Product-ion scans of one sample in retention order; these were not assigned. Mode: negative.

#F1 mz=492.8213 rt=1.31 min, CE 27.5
{"mz": [71.003,91.976,92.929,291.245,353.295,388.015,396.059,427.956,451.358],
 "y": [0.36,1.00,0.74,0.42,0.39,0.49,0.45,0.46,0.58]}

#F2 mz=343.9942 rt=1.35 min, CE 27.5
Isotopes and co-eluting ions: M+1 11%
{"mz": [87.926,91.974,103.921,104.929,158.963,212.026,227.985,232.029,245.995,256.015,274.028,300.005,322.123,343.995],
 "y": [0.07,0.06,0.31,0.10,0.12,0.06,0.20,0.08,0.16,0.46,0.08,1.00,0.06,0.52]}

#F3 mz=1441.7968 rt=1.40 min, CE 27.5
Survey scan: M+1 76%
{"mz": [109.544,117.819,791.594,1018.615,1320.464],
 "y": [0.65,0.58,1.00,0.70,0.81]}

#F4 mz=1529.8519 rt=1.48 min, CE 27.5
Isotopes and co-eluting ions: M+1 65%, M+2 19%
{"mz": [204.378,207.294,319.551,369.419,836.392,862.797,1124.058],
 "y": [0.81,0.84,0.90,0.75,0.80,1.00,0.87]}

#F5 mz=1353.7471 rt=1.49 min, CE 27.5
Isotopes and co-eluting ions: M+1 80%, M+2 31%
{"mz": [101.996,122.861,307.278,520.683,707.989],
 "y": [0.72,0.74,0.91,0.80,1.00]}

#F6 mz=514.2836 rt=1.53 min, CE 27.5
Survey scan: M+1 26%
{"mz": [55.979,91.974,128.023,175.976,191.810,278.759,514.285],
 "y": [0.04,0.06,0.05,0.04,0.05,0.04,1.00]}

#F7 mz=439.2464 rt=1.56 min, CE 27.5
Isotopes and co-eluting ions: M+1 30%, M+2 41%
{"mz": [50.204,54.934,63.620,106.533],
 "y": [0.79,0.85,0.78,1.00]}

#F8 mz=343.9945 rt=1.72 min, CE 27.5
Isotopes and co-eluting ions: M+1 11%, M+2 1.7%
{"mz": [87.926,103.921,104.929,158.963,212.025,226.977,227.984,245.994,254.010,256.016,271.974,274.025,300.005,343.995],
 "y": [0.05,0.24,0.09,0.16,0.06,0.05,0.25,0.14,0.05,0.49,0.05,0.06,1.00,0.71]}

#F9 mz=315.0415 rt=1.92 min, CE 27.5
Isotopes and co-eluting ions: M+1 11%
{"mz": [54.913,58.896,65.973,91.977,128.102,152.958,174.018,199.031,229.040,271.052,289.063,315.042],
 "y": [0.01,0.01,0.01,0.01,0.01,0.01,0.01,0.01,0.01,0.13,0.04,1.00]}

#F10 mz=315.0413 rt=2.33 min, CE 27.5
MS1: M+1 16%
{"mz": [64.044,144.861,199.032,271.052,289.062,315.042],
 "y": [0.01,0.02,0.03,0.10,0.04,1.00]}

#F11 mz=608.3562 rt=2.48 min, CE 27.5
{"mz": [89.025,91.972,91.977,101.015,279.233],
 "y": [1.00,0.02,0.07,0.02,0.27]}

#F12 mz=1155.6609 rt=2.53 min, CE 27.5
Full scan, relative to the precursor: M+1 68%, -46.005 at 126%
{"mz": [91.977,183.908,190.994,224.070,283.243,303.233,327.233,528.310,552.310,587.628,646.594,652.459,763.900,790.727],
 "y": [0.33,0.07,0.07,0.22,0.21,1.00,0.40,0.67,0.59,0.08,0.07,0.08,0.07,0.08]}

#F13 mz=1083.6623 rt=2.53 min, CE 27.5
{"mz": [91.975,224.070,242.081,253.218,279.233,504.237,504.310],
 "y": [0.08,0.03,0.05,0.02,1.00,0.03,0.45]}

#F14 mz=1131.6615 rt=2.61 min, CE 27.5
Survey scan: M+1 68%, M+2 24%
{"mz": [91.977,224.070,242.080,259.244,279.233,303.233,504.310,528.310,552.310],
 "y": [0.03,0.12,0.04,0.06,0.02,1.00,0.03,0.75,0.03]}

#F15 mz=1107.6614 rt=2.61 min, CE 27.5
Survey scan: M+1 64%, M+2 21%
{"mz": [91.972,91.978,224.070,242.081,259.243,279.233,303.233,504.310,528.310],
 "y": [0.03,0.05,0.17,0.06,0.04,1.00,0.89,0.74,0.75]}

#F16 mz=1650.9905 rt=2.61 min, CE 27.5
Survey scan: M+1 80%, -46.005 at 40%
{"mz": [118.202,212.279,224.071,259.243,279.233,303.233,396.696,416.729,504.310,528.310,635.343,830.060,1064.701,1112.632],
 "y": [0.02,0.04,0.11,0.05,0.46,0.92,0.03,0.03,0.62,1.00,0.05,0.05,0.05,0.04]}

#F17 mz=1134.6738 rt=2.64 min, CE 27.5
{"mz": [91.974,113.839,208.223,303.233,304.237,375.423,530.312,817.959,979.052],
 "y": [1.00,0.35,0.35,0.58,0.61,0.47,0.41,0.43,0.41]}

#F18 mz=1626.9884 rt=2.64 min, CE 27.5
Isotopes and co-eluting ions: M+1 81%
{"mz": [224.071,242.081,279.202,279.233,303.233,504.310,528.310,1524.799],
 "y": [0.10,0.04,0.04,0.87,0.39,1.00,0.48,0.02]}

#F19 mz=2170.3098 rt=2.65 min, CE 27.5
{"mz": [170.864,279.233,303.233,310.711,504.310,505.318,528.309,569.920,726.956,761.903],
 "y": [0.08,0.65,0.30,0.11,1.00,0.13,0.68,0.13,0.13,0.12]}

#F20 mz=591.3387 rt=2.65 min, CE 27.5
{"mz": [91.977,147.138,166.969,183.218,224.070,226.075,303.232,304.237,305.239,306.242,311.135,509.334,531.321,552.743],
 "y": [0.25,0.09,0.09,0.10,0.11,0.12,0.34,1.00,0.69,0.76,0.10,0.10,0.39,0.11]}

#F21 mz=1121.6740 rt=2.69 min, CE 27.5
{"mz": [91.972,91.979,228.766,237.174,279.235,303.232,333.010,349.429,504.311,528.914,982.407],
 "y": [1.00,0.94,0.24,0.23,0.39,0.40,0.25,0.24,0.25,0.28,0.33]}

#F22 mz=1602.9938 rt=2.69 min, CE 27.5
{"mz": [224.071,279.233,280.236,504.310,505.313,510.818,690.370,705.792,1464.529],
 "y": [0.07,0.90,0.22,1.00,0.45,0.02,0.02,0.02,0.03]}

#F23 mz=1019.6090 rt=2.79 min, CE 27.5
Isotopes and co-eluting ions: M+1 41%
{"mz": [87.060,91.973,279.233,303.233,373.152,383.723,500.277,902.309],
 "y": [0.25,1.00,0.53,0.44,0.26,0.27,0.46,0.34]}

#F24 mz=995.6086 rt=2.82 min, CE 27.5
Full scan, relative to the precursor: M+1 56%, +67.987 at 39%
{"mz": [91.975,145.079,279.233,422.430,476.280,521.052,623.315,887.856],
 "y": [0.65,0.12,1.00,0.15,0.31,0.14,0.12,0.14]}

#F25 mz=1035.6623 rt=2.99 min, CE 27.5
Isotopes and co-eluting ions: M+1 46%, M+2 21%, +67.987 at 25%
{"mz": [91.975,224.070,255.205,255.233,255.261,328.072,480.310],
 "y": [0.04,0.03,0.02,1.00,0.03,0.02,0.58]}

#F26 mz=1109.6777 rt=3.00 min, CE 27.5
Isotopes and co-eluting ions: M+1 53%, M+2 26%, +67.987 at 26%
{"mz": [91.973,224.070,255.233,285.259,329.249,388.959,410.732,478.918,480.310,554.324,1077.401],
 "y": [0.11,0.17,1.00,0.21,0.67,0.06,0.07,0.08,0.46,0.77,0.07]}

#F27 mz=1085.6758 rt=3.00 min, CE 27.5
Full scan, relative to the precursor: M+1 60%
{"mz": [91.973,91.978,224.228,255.233,305.251,346.425,389.881,405.370,470.875,480.311,530.326,693.930,751.999],
 "y": [0.21,0.14,0.15,1.00,0.87,0.16,0.16,0.17,0.15,0.57,0.73,0.15,0.20]}

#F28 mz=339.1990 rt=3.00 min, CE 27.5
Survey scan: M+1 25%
{"mz": [65.002,91.977,123.849,183.013,277.251,339.200],
 "y": [0.01,0.02,0.01,0.02,0.01,1.00]}

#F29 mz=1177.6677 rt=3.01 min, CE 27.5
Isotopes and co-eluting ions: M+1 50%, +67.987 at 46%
{"mz": [83.896,91.975,112.987,235.827,362.016,827.399,936.659,1061.822],
 "y": [0.27,0.48,1.00,0.30,0.35,0.37,0.33,0.36]}

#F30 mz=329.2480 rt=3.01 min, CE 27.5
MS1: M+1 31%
{"mz": [91.012,91.974,98.081,155.016,231.013,231.107,270.174,329.249],
 "y": [0.47,0.60,0.39,0.45,0.56,0.54,0.49,1.00]}

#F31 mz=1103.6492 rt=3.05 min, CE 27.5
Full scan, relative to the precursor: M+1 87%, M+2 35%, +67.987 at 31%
{"mz": [91.975,112.987,182.781,223.968,241.808,255.234,375.072,480.311,588.901,876.208],
 "y": [0.11,1.00,0.03,0.03,0.03,0.12,0.03,0.19,0.03,0.03]}

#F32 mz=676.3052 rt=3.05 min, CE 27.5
{"mz": [91.976,195.942,311.905,470.011],
 "y": [1.00,0.30,0.33,0.32]}

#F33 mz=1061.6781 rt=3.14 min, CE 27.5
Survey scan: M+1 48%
{"mz": [91.974,224.070,242.080,255.233,281.249,480.310,506.325],
 "y": [0.10,0.07,0.04,0.62,1.00,0.67,0.46]}

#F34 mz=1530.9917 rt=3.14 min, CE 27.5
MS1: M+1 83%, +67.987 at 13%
{"mz": [224.070,255.233,480.310],
 "y": [0.05,0.74,1.00]}

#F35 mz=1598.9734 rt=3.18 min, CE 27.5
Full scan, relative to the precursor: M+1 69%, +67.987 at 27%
{"mz": [112.987,112.993,147.835,196.754,205.547,218.405,244.791,255.233,413.319,480.310,1056.363,1152.518,1381.553,1396.015],
 "y": [1.00,0.23,0.16,0.19,0.17,0.20,0.19,0.47,0.22,0.72,0.27,0.30,0.34,0.27]}

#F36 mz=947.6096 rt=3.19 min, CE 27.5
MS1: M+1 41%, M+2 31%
{"mz": [91.976,196.040,255.206,255.233,452.279,545.256,690.670,738.674],
 "y": [0.09,0.07,0.03,1.00,0.41,0.02,0.02,0.02]}

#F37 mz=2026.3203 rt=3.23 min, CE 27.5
{"mz": [148.188,160.150,196.515,203.249,255.233,353.365,480.307,589.898,1387.197,1538.621],
 "y": [0.13,0.13,0.17,0.18,0.59,0.20,1.00,0.21,0.23,0.22]}

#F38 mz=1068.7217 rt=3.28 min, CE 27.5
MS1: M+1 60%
{"mz": [91.975,223.752,255.233,288.293,480.311,513.370,805.808],
 "y": [0.18,0.08,0.83,0.77,0.73,1.00,0.09]}

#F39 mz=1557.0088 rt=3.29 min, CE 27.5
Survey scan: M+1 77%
{"mz": [159.837,233.023,238.770,255.235,281.249,314.824,330.275,391.482,422.987,477.005,480.310,506.328,896.226,1215.045],
 "y": [0.15,0.21,0.22,0.64,0.36,0.22,0.24,0.21,0.21,0.25,1.00,0.59,0.24,0.27]}

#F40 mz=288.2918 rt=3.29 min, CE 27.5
{"mz": [75.088,91.975,168.946,288.293],
 "y": [0.03,0.06,0.03,1.00]}

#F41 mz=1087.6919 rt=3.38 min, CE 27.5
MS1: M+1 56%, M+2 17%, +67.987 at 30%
{"mz": [91.973,91.978,166.794,224.070,242.034,281.249,450.036,453.781,506.325,529.307,663.793,695.909],
 "y": [0.04,0.03,0.02,0.10,0.02,1.00,0.02,0.03,1.00,0.02,0.02,0.02]}

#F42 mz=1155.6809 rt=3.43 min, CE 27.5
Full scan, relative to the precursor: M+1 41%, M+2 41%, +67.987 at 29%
{"mz": [91.973,91.979,112.987,145.904,191.205,278.107,306.026,343.747,394.458,409.451,735.197],
 "y": [0.85,0.71,1.00,0.40,0.41,0.38,0.33,0.33,0.40,0.33,0.44]}

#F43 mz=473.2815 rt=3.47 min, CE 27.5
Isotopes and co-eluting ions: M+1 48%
{"mz": [91.975,335.107,358.830,447.708,473.281],
 "y": [0.23,0.08,0.09,0.08,1.00]}

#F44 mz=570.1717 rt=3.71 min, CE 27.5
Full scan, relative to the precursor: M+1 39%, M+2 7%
{"mz": [91.976,96.068,156.055,408.461,511.160,526.183],
 "y": [0.75,0.29,0.29,0.31,1.00,0.57]}

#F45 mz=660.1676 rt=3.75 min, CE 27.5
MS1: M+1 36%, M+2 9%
{"mz": [91.972,91.977,149.888,238.785,511.161,526.183,570.168,602.163,619.879],
 "y": [0.15,0.19,0.08,0.07,0.27,0.25,0.38,1.00,0.09]}

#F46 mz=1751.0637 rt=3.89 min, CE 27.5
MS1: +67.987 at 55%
{"mz": [169.514,176.541,185.481,346.712,481.726],
 "y": [0.58,0.58,0.68,1.00,0.97]}

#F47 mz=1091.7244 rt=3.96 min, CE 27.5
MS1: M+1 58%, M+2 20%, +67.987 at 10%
{"mz": [224.070,242.080,283.264,508.341],
 "y": [0.08,0.02,1.00,1.00]}

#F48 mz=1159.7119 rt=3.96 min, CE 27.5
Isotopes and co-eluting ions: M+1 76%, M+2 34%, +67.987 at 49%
{"mz": [91.972,91.978,112.987,283.265,384.687,508.340,536.940],
 "y": [0.06,0.07,1.00,0.15,0.02,0.17,0.02]}

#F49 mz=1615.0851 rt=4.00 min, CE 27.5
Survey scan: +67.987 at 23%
{"mz": [224.070,283.264,508.341],
 "y": [0.04,0.64,1.00]}

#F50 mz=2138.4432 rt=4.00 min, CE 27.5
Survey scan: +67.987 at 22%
{"mz": [224.070,283.264,284.268,508.341,509.346,568.363],
 "y": [0.04,0.57,0.05,1.00,0.14,0.03]}

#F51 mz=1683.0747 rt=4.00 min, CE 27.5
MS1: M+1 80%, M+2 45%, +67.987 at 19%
{"mz": [195.153,201.577,283.264,508.341,719.629,947.966,1084.892,1291.514,1646.831],
 "y": [0.09,0.10,0.60,1.00,0.14,0.13,0.15,0.15,0.17]}

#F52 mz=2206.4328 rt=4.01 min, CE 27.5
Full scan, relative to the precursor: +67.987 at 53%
{"mz": [152.129,168.676,217.852,221.564,283.264,284.268,508.341,509.346,1133.659,1245.384],
 "y": [0.03,0.03,0.04,0.04,0.57,0.05,1.00,0.12,0.05,0.06]}

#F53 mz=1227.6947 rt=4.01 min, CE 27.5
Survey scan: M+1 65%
{"mz": [91.973,91.979,112.987,141.128,308.315,419.203,621.836,760.731,1034.394,1120.874],
 "y": [0.21,0.14,1.00,0.06,0.07,0.07,0.08,0.08,0.07,0.07]}

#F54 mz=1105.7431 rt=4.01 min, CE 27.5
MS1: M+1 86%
{"mz": [91.974,96.120,104.071,283.264,502.570,508.342,542.328,836.225],
 "y": [0.71,0.05,0.06,0.88,0.08,1.00,0.07,0.07]}

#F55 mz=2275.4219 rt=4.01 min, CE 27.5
{"mz": [195.412,209.161,283.264,352.124,382.611,383.132,386.719,508.340,525.410,584.129,627.409,681.068,1477.428],
 "y": [0.17,0.16,0.52,0.22,0.21,0.20,0.19,1.00,0.24,0.24,0.27,0.26,0.28]}

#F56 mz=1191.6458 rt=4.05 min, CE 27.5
{"mz": [91.974,106.958,116.139,168.188,240.161,564.276,608.268],
 "y": [1.00,0.17,0.15,0.17,0.19,0.79,0.47]}

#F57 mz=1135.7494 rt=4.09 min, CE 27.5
{"mz": [89.025,91.973,91.978,109.000,150.191,508.345,666.526,820.871],
 "y": [1.00,0.38,0.40,0.17,0.18,0.28,0.21,0.22]}

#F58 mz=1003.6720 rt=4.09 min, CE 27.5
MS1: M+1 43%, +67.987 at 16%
{"mz": [91.975,196.039,214.050,283.232,283.264,474.197,480.310,762.324],
 "y": [0.05,0.09,0.04,0.03,1.00,0.02,0.51,0.02]}

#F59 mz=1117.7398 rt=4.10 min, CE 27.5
{"mz": [91.976,129.987,148.959,245.226,283.265,309.280,508.341,533.500,534.354,679.594,1065.952],
 "y": [0.30,0.14,0.14,0.15,0.86,0.79,0.92,0.14,1.00,0.16,0.17]}

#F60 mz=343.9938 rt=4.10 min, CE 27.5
{"mz": [54.046,91.975,103.921,134.855,135.081,256.016,300.006,315.344,343.996],
 "y": [0.15,0.32,0.28,0.16,0.18,0.31,1.00,0.20,0.56]}

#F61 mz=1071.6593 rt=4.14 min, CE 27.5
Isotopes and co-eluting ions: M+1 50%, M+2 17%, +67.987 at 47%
{"mz": [82.008,91.976,134.914,250.997,276.134,283.264,335.042,470.835,480.310,580.221,941.917,1045.375,1049.686],
 "y": [0.09,0.74,0.10,0.10,0.10,1.00,0.13,0.11,0.99,0.12,0.14,0.13,0.12]}

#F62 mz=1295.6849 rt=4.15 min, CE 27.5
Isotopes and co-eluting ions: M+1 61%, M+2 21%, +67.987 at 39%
{"mz": [91.975,105.055,112.987,261.862,668.716,722.447,921.617,1016.667],
 "y": [0.21,0.08,1.00,0.09,0.11,0.10,0.08,0.09]}

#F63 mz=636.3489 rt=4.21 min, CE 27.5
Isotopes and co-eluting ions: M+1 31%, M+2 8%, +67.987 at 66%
{"mz": [67.064,91.973,91.979,112.987,168.857,294.345,526.514],
 "y": [0.29,1.00,0.70,0.98,0.34,0.37,0.36]}

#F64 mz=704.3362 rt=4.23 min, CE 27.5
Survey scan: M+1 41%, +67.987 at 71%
{"mz": [52.910,65.008,79.023,91.977,112.987,390.658],
 "y": [0.40,0.38,0.42,1.00,0.63,0.50]}

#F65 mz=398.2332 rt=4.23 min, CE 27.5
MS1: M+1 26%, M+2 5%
{"mz": [91.973,91.978,118.066,151.842,160.951,187.820,279.058,398.234],
 "y": [0.02,0.03,0.01,0.02,0.02,0.02,0.02,1.00]}

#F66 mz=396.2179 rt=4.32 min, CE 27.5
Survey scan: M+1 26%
{"mz": [56.010,91.975,140.972,290.680,302.345,347.235,396.218],
 "y": [0.03,0.08,0.03,0.02,0.03,0.03,1.00]}

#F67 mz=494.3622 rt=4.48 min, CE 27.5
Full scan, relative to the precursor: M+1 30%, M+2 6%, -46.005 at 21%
{"mz": [62.036,78.039,78.069,78.960,85.896,91.974,100.891,168.044,297.280,413.743,438.832,471.919,494.363],
 "y": [0.05,0.05,0.05,0.09,0.06,0.17,0.05,0.11,0.43,0.06,0.06,0.06,1.00]}

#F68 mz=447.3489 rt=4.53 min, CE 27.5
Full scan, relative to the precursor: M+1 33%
{"mz": [65.905,91.082,91.975,299.684,338.288,385.346,403.358,429.336,447.348],
 "y": [0.03,0.03,0.07,0.03,0.04,0.11,0.30,0.32,1.00]}

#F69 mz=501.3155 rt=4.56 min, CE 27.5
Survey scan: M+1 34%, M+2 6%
{"mz": [91.974,103.959,201.906,501.314],
 "y": [0.04,0.02,0.02,1.00]}

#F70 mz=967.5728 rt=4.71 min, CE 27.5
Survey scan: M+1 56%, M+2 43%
{"mz": [74.985,88.008,91.977,221.155,238.862,277.184,298.747,429.294,655.418,918.592],
 "y": [0.18,0.16,1.00,0.21,0.19,0.27,0.19,0.21,0.49,0.23]}

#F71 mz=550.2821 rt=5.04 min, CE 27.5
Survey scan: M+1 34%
{"mz": [61.988,91.975,96.961,465.236,465.304,465.372,550.283],
 "y": [0.04,0.04,0.10,0.03,1.00,0.02,0.20]}

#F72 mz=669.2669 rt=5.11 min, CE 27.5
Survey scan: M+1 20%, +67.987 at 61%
{"mz": [62.947,91.972,91.977,194.973,265.008,352.661,385.329,465.304,533.292],
 "y": [0.04,0.05,0.14,0.05,0.05,0.05,0.05,1.00,0.09]}

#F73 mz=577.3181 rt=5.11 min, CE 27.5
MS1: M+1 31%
{"mz": [51.064,66.923,91.973,96.961,191.990,209.939,297.267,465.305,496.685,577.318],
 "y": [0.02,0.02,0.05,0.06,0.02,0.03,0.03,1.00,0.03,0.05]}

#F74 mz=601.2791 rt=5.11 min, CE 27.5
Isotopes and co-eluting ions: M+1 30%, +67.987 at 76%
{"mz": [67.942,75.959,91.973,165.940,194.219,196.067,296.370,402.672,465.244,465.304,474.734],
 "y": [0.04,0.04,0.09,0.05,0.05,0.05,0.05,0.05,0.09,1.00,0.04]}

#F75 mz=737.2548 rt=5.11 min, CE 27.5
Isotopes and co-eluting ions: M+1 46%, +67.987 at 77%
{"mz": [91.973,95.880,123.042,130.061,191.985,218.839,222.865,465.304,529.536,533.291],
 "y": [0.11,0.04,0.04,0.04,0.05,0.04,0.05,1.00,0.04,0.22]}

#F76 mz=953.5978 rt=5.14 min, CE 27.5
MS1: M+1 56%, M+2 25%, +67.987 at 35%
{"mz": [82.921,91.973,91.980,107.929,465.303,742.877,839.197,953.600],
 "y": [0.11,0.51,0.23,0.12,1.00,0.14,0.13,0.33]}

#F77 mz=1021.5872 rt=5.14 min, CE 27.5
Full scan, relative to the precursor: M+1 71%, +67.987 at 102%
{"mz": [75.072,91.972,91.978,156.840,173.210,378.789,465.308,473.538,982.542],
 "y": [0.25,0.57,1.00,0.26,0.27,0.29,0.50,0.26,0.34]}

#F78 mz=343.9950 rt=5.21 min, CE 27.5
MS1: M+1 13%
{"mz": [91.973,103.921,140.166,227.983,245.994,256.015,300.005,343.997],
 "y": [0.20,0.29,0.13,0.19,0.19,0.57,1.00,0.53]}

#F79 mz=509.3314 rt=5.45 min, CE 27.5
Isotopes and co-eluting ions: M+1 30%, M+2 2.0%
{"mz": [68.988,79.958,91.977,144.080,509.330],
 "y": [0.03,0.17,0.11,0.04,1.00]}

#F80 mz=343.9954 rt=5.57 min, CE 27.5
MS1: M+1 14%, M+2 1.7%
{"mz": [88.047,91.973,91.978,97.067,189.806,227.985,236.158,256.016,279.777,300.004,343.993],
 "y": [0.22,0.43,0.23,0.21,0.21,0.32,0.20,0.61,0.19,1.00,0.94]}

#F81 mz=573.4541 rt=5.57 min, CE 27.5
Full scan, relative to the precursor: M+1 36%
{"mz": [91.974,91.978,109.917,302.180,444.410,462.753,511.451,549.585,555.438,573.453],
 "y": [0.07,0.06,0.04,0.05,0.05,0.05,0.09,0.05,0.18,1.00]}

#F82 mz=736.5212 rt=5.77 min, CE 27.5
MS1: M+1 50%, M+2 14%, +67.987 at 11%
{"mz": [81.834,81.840,91.976,736.520],
 "y": [0.01,0.05,0.01,1.00]}

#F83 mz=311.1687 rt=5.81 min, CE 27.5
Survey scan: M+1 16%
{"mz": [50.953,91.974,105.115,149.099,311.169],
 "y": [0.02,0.04,0.02,0.06,1.00]}

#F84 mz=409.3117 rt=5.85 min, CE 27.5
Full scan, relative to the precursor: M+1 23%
{"mz": [55.047,57.070,73.946,79.022,91.974,182.125,409.312],
 "y": [0.01,0.01,0.01,0.01,0.02,0.01,1.00]}

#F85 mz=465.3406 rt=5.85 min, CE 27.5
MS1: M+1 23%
{"mz": [91.975,154.146,277.940,373.139,465.343],
 "y": [0.13,0.06,0.05,0.06,1.00]}

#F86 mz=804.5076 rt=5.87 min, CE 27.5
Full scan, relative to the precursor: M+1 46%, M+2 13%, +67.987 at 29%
{"mz": [91.977,108.050,146.161,339.727,508.190,736.521,779.535],
 "y": [0.14,0.07,0.07,0.07,0.07,1.00,0.07]}

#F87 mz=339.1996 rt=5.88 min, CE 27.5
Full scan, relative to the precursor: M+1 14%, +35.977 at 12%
{"mz": [126.151,282.981,312.995,335.111,339.200],
 "y": [0.04,0.05,0.05,0.06,1.00]}

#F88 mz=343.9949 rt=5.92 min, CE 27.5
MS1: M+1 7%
{"mz": [74.901,91.976,103.921,104.930,127.054,174.992,227.984,238.796,256.016,300.005,316.233,343.994],
 "y": [0.12,0.28,0.15,0.20,0.14,0.13,0.32,0.14,0.60,1.00,0.15,0.81]}

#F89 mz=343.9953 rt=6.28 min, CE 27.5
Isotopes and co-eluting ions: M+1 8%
{"mz": [75.090,91.975,103.922,211.189,212.027,254.921,256.016,300.005,343.995],
 "y": [0.15,0.60,0.21,0.16,0.18,0.20,0.38,1.00,0.60]}

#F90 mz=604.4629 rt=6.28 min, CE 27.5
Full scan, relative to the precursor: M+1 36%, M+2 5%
{"mz": [78.895,91.977,145.137,146.988,174.954,176.038,299.878,336.228,350.237,548.088,589.846,604.462],
 "y": [0.02,0.08,0.03,0.03,0.03,0.04,0.03,0.03,0.08,0.03,0.03,1.00]}

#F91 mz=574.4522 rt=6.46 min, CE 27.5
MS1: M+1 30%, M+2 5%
{"mz": [68.996,91.974,305.959,574.451],
 "y": [0.01,0.03,0.01,1.00]}

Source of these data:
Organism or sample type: Mus musculus
Mass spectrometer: Thermo Q Exactive Orbitrap
Study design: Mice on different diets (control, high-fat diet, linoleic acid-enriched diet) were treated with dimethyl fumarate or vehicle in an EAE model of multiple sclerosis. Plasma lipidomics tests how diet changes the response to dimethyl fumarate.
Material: blood plasma
Medium: high-fat diet
Treatment: dimethyl fumarate
This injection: sample source: Plasma; chromatography: Reversed phase; Thermo Acclaim C30 (150 x 2.1mm,3um)
Dataset: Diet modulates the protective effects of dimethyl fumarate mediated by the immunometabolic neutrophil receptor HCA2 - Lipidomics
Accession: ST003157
